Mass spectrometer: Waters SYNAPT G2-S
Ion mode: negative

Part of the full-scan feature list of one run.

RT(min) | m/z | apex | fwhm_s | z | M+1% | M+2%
9.97 | 694.765 | 4.2e2 | 45 | - | - | -
9.97 | 234.981 | 3.5e2 | 104 | - | - | -
9.97 | 752.716 | 3.1e2 | 28 | - | - | -
9.97 | 184.863 | 1.7e2 | 49 | - | - | -
10.03 | 200.858 | 1.5e3 | 68 | - | - | -
10.03 | 250.962 | 6.0e2 | 40 | - | - | -
10.03 | 195.050 | 5.4e2 | 41 | - | - | -
10.03 | 299.093 | 4.9e2 | 16 | - | - | -
10.03 | 830.737 | 4.4e2 | 36 | - | - | -
10.03 | 782.730 | 4.2e2 | 15 | - | - | -
10.03 | 678.788 | 4.2e2 | 20 | - | - | -
10.03 | 774.778 | 3.0e2 | 37 | - | - | -
10.03 | 142.927 | 2.8e2 | 48 | - | - | -
10.03 | 846.713 | 2.6e2 | 57 | - | - | -
10.03 | 538.874 | 2.6e2 | 40 | - | - | -
10.03 | 266.931 | 2.5e2 | 96 | - | - | -
10.03 | 730.808 | 2.4e2 | 63 | - | - | -
10.03 | 263.058 | 2.2e2 | 16 | - | - | -
10.11 | 205.936 | 6.8e2 | 96 | - | - | -
10.11 | 722.766 | 3.2e2 | 40 | - | - | -
10.11 | 594.748 | 2.5e2 | 52 | - | - | -
10.11 | 172.988 | 2.2e2 | 33 | - | - | -
10.11 | 257.046 | 2.0e2 | 51 | - | - | -
10.17 | 425.252 | 1.0e3 | 61 | 1 | 36 | -
10.17 | 244.974 | 9.0e2 | 129 | - | - | -
10.17 | 216.979 | 3.5e2 | 48 | - | - | -
10.17 | 612.804 | 3.1e2 | 96 | - | - | -
10.17 | 312.833 | 3.0e2 | 80 | - | - | -
10.17 | 646.759 | 2.7e2 | 56 | - | - | -
10.22 | 236.960 | 4.5e2 | 101 | - | - | -
10.22 | 374.814 | 4.5e2 | 48 | - | - | -
10.22 | 212.910 | 3.5e2 | 113 | - | - | -
10.22 | 570.827 | 2.8e2 | 23 | - | - | -
10.22 | 225.955 | 1.7e2 | 36 | - | - | -
10.30 | 101.934 | 1.2e3 | 116 | - | - | -
10.30 | 102.957 | 1.2e3 | 141 | - | - | -
10.30 | 102.932 | 4.8e2 | 189 | - | - | -
10.30 | 806.724 | 4.4e2 | 56 | - | - | -
10.30 | 342.138 | 3.2e2 | 28 | - | - | -
10.30 | 125.928 | 2.3e2 | 56 | - | - | -
